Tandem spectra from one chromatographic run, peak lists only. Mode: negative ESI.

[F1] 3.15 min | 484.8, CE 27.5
224.9:4 242.0:100

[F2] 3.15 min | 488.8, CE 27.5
226.9:7 242.0:29 243.1:34 243.9:100 244.9:29 408.2:5

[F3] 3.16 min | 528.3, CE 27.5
243.9:5 300.1:11 301.3:2 334.1:27 335.2:4 358.2:5 366.1:100 367.2:15 390.2:4 453.3:3 493.3:4 508.9:26 510.0:13 511.0:13

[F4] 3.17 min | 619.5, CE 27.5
208.2:15 209.0:2 211.2:19 212.1:4 226.2:22 255.1:3 256.2:3 264.3:5 284.1:3 326.4:2 365.3:4 373.3:2 374.1:5 375.3:11 376.3:5 377.2:2 409.3:18 497.2:3 504.3:12 505.3:3 508.5:2 557.4:4 574.4:4 575.4:100 576.4:36 600.5:3 601.3:6 602.5:3

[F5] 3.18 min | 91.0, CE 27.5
59.0:5 70.9:10 89.0:5 91.0:100

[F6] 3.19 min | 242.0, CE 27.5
224.9:100 226.0:9

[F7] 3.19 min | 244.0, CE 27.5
181.0:2 199.0:5 225.0:6 226.0:9 226.9:100 227.9:6

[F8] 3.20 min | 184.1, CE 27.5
57.1:3 68.9:11 73.1:3 88.0:4 89.0:58 91.1:7 93.2:13 96.8:4 101.1:10 108.9:16 113.0:9 115.2:5 116.6:3 121.2:3 124.1:4 125.1:5 139.0:100 140.1:27 141.0:21 143.0:3 148.0:3 151.1:9 153.0:12 154.8:4 157.0:3 165.0:86 166.0:17 167.4:15

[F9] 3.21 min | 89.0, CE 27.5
70.9:1 88.9:100

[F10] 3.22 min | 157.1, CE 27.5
70.9:1 101.1:1 112.4:3 113.1:6 114.0:1 116.1:1 127.0:1 127.9:1 128.9:1 138.9:5 142.9:1 157.0:100

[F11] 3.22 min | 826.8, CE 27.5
715.3:100 716.1:74 803.5:3 808.1:2

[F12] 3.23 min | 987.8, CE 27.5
744.5:3 766.1:31 876.3:26 877.2:100 878.1:4 928.5:4 934.9:2 944.0:3 965.7:3 972.3:2 973.3:2

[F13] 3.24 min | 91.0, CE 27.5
58.9:7 70.9:8 89.0:4 90.9:100

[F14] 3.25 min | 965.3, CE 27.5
770.1:3 882.9:3 933.2:2 941.3:16 942.0:17 946.4:6 948.2:2 950.3:100 951.1:25

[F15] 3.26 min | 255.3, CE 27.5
104.0:2 122.9:3 141.8:4 178.7:3 182.0:4 183.0:13 184.0:6 185.0:4 187.0:5 192.0:17 193.2:11 210.9:54 212.0:4 220.0:3 222.0:100 223.0:8 224.2:3 225.1:11 226.0:16 233.0:5 234.0:3 236.0:19 237.1:48 238.0:3 240.0:4 241.3:3 245.8:3 255.3:26

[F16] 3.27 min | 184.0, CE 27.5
68.9:17 73.0:6 87.0:9 89.0:66 92.3:3 93.0:15 96.9:10 101.0:11 102.2:7 106.8:7 109.1:13 113.0:4 121.1:5 124.0:3 125.0:16 127.1:5 133.1:4 139.0:85 140.0:4 141.0:9 153.2:13 155.3:10 162.2:6 165.0:100 166.1:18 167.2:6 179.1:6 184.3:11

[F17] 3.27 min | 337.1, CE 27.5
293.1:100 294.1:9

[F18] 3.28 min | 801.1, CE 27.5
668.1:3 690.1:100 691.0:11

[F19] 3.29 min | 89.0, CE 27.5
88.3:9 88.9:100

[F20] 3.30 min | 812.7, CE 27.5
679.1:18 680.0:7 701.1:100 701.9:15 702.5:6

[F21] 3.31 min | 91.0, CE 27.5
59.0:4 70.9:9 89.0:3 90.9:100

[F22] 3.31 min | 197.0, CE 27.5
124.9:100 153.1:9 154.0:6 165.0:31 168.9:2 179.0:5 180.9:13 197.1:3

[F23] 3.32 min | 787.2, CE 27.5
694.7:5 700.7:4 737.1:7 743.2:82 749.5:5 768.3:3 769.3:13 770.0:14 773.6:2 775.4:100 776.2:19

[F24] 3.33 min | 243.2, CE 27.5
74.0:6 131.1:5 168.1:3 181.3:23 182.2:5 183.0:17 199.2:46 200.1:30 200.9:3 225.1:100 226.2:19 227.0:19

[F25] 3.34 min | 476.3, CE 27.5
194.0:5 281.0:100 282.1:12

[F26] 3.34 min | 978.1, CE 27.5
690.1:31 709.2:35 801.9:50 806.1:40 820.9:36 824.3:18 831.6:16 835.8:52 836.8:61 838.0:39 846.3:19 865.8:23 866.8:65 868.3:65 886.4:17 887.4:41 905.4:39 912.9:19 916.2:35 917.4:16 938.8:24 947.8:26 953.5:22 954.8:73 955.6:92 959.1:44 959.9:100 960.9:49

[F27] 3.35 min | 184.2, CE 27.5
57.1:3 64.0:3 69.0:9 88.2:3 89.0:76 92.0:2 96.7:6 101.0:13 109.2:7 110.9:4 113.1:6 115.1:3 120.9:11 123.1:7 124.9:13 128.2:2 137.0:3 139.0:100 140.1:17 141.0:16 143.2:2 151.1:6 153.0:7 154.5:5 155.2:5 165.1:42 166.0:17 167.1:30

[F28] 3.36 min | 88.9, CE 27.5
88.1:7 88.9:100

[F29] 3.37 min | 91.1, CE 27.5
59.0:6 70.9:9 89.0:6 90.9:100

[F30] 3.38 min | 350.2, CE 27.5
211.2:14 245.1:24 263.1:100

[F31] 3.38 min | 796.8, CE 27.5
685.5:2 703.6:6 704.5:3 709.5:3 746.3:5 752.2:61 753.1:32 778.9:27 779.9:10 784.4:35 785.1:100 787.1:3

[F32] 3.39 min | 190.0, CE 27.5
146.3:5 147.0:100 148.0:9 175.0:13 190.0:45

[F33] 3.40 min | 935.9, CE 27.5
539.3:82 540.3:23 541.4:6 542.4:2 557.3:4 558.4:2 605.5:2 619.3:43 620.2:20 621.4:3 637.1:81 638.3:31 639.3:5 823.7:3 836.1:4 857.4:5 863.6:10 903.4:3 904.2:7 905.1:3 912.3:3 913.4:4 917.1:55 917.9:15 918.6:16 921.8:3 926.0:100 926.7:41

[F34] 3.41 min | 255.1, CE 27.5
153.9:16 193.1:77 194.2:13 210.1:4 211.0:5 212.2:2 237.2:100 238.2:14 255.2:4

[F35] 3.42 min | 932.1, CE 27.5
739.5:10 740.4:4 775.9:5 810.8:3 812.4:3 820.6:44 821.5:7 850.3:6 851.5:3 858.9:2 886.7:4 900.4:4 905.5:3 908.4:3 909.6:9 912.8:4 914.2:100 915.2:25 921.3:2 922.1:3 923.0:6

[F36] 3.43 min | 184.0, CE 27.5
56.9:4 68.9:12 88.9:75 92.0:6 100.8:10 101.8:4 108.9:15 113.0:7 115.1:3 119.1:3 123.0:13 123.9:4 125.0:4 139.1:100 140.1:14 140.9:13 142.0:4 142.8:3 146.9:3 152.9:9 155.1:10 164.0:4 165.0:94 166.1:17 167.1:9 168.3:11 174.6:13 184.2:3

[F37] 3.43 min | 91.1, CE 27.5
59.0:5 71.0:7 88.9:5 90.9:100

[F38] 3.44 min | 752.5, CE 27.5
632.5:3 641.5:100 642.4:18 736.7:3 741.2:3

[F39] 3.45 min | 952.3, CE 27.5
844.2:2 892.6:4 898.1:3 898.8:2 904.2:2 907.2:21 908.0:5 913.3:27 914.1:4 918.8:5 919.5:6 922.1:95 923.0:15 928.2:100 929.0:21 933.9:6 934.7:5 936.8:46 937.7:41

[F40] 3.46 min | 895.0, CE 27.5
783.0:5 787.8:3 821.8:2 834.8:3 835.4:2 841.1:6 850.2:26 856.1:30 862.1:8 865.2:99 871.2:93 872.0:2 877.2:10 880.0:100

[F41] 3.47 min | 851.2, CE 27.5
739.6:100 740.5:17

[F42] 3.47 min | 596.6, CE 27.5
566.5:16 567.2:5 570.5:8 576.5:100 580.4:26 581.2:6 586.4:43

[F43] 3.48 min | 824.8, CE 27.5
566.8:2 708.5:2 713.7:7 714.4:2 717.1:12 717.9:5 725.9:2 726.6:4 751.2:3 760.6:9 761.3:5 765.1:100 769.5:13 793.2:2 804.4:4 808.5:6 811.5:11 812.7:9 813.8:3

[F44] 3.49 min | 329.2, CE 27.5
253.2:5 254.1:3 267.1:4 271.2:100 272.3:15 285.1:4 311.1:35 312.3:5

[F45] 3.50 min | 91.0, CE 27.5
58.9:6 71.0:8 89.1:5 90.9:100

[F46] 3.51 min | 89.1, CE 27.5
88.0:5 89.0:100

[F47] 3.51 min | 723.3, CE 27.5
688.9:3 689.6:3 696.8:12 703.4:17 707.8:100 708.7:4 710.0:4 711.1:3 712.3:8

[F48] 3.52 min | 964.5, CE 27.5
716.7:5 717.5:6 937.7:5 938.4:17 943.4:12 944.0:100 945.1:3 946.6:4 947.3:3 949.5:20 950.1:37 952.8:16

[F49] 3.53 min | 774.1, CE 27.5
717.1:3 725.9:3 726.7:2 754.4:15 758.6:100 760.3:3 761.3:2 763.0:6

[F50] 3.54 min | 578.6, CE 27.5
459.0:2 474.1:3 477.8:6 483.9:20 559.1:3 561.5:4 562.6:11 563.4:4 566.1:100 567.2:8 569.5:23

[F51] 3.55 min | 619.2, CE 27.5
472.0:4 474.0:2 477.8:13 483.9:24 585.9:2 592.3:2 603.3:27 606.3:89 606.9:100 608.6:2 610.0:14

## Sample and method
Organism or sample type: Rattus norvegicus
Mass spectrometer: Thermo Q Exactive Orbitrap
Material: brain tissue
Method: negative mode, reversed phase C18-PFP
Run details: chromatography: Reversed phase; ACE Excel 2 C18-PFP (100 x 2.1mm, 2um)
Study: Cocaine administration and withdrawal
Repository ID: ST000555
